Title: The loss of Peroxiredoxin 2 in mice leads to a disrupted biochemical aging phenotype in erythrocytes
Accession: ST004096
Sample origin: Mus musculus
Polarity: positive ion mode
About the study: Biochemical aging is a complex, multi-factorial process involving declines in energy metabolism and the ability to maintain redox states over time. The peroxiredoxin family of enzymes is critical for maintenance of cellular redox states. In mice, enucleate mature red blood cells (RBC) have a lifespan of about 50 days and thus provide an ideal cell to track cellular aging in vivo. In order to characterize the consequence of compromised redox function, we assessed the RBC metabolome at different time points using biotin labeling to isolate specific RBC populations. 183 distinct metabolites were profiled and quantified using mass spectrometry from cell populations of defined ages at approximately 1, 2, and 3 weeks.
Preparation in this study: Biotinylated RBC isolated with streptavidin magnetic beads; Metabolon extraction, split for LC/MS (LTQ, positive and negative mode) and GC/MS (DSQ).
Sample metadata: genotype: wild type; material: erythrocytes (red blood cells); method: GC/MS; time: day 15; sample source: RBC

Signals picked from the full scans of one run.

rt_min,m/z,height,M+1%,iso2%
3.02,198.8,7.6e4,-,-
3.02,230.1,6.7e4,-,-
3.03,234.4,2.7e5,-,-
3.03,93.9,2.2e5,-,-
3.03,226.4,9.6e4,-,-
3.03,213.5,7.9e4,-,-
3.04,216.0,9.6e4,-,-
3.05,214.8,1.4e5,-,-
3.05,203.6,1.3e5,-,-
3.06,205.6,7.1e4,-,-
3.07,183.4,7.1e4,-,-
3.08,206.4,1.5e5,-,-
3.08,162.2,9.2e4,-,-
3.08,127.5,6.7e4,-,-
3.08,107.1,1.1e5,-,-
3.08,159.3,8.1e4,-,-
3.08,142.4,7.3e4,-,-
3.09,128.2,9.2e4,-,-
3.10,241.3,9.8e4,-,-
3.10,159.0,7.6e4,-,-
3.10,165.9,1.8e5,-,-
3.10,280.8,1.2e5,-,-
3.11,143.4,2.1e5,-,-
3.11,128.5,1.7e5,-,-
3.11,256.8,1.5e5,-,-
3.11,122.3,6.1e4,-,-
3.11,158.4,1.4e5,-,-
3.13,184.3,7.9e4,-,-
3.13,186.4,1.7e5,-,-
3.13,120.4,1.0e5,-,-
3.13,80.2,6.0e4,-,-
3.14,137.0,1.1e5,-,-
3.14,283.2,7.1e4,-,-
3.15,118.9,6.5e4,-,-
3.15,242.5,9.1e4,-,-
3.15,118.1,7.6e4,-,-
3.15,169.7,9.4e4,-,-
3.16,179.0,6.1e4,-,-
3.17,95.0,1.3e5,-,-
3.17,102.0,9.7e4,-,-
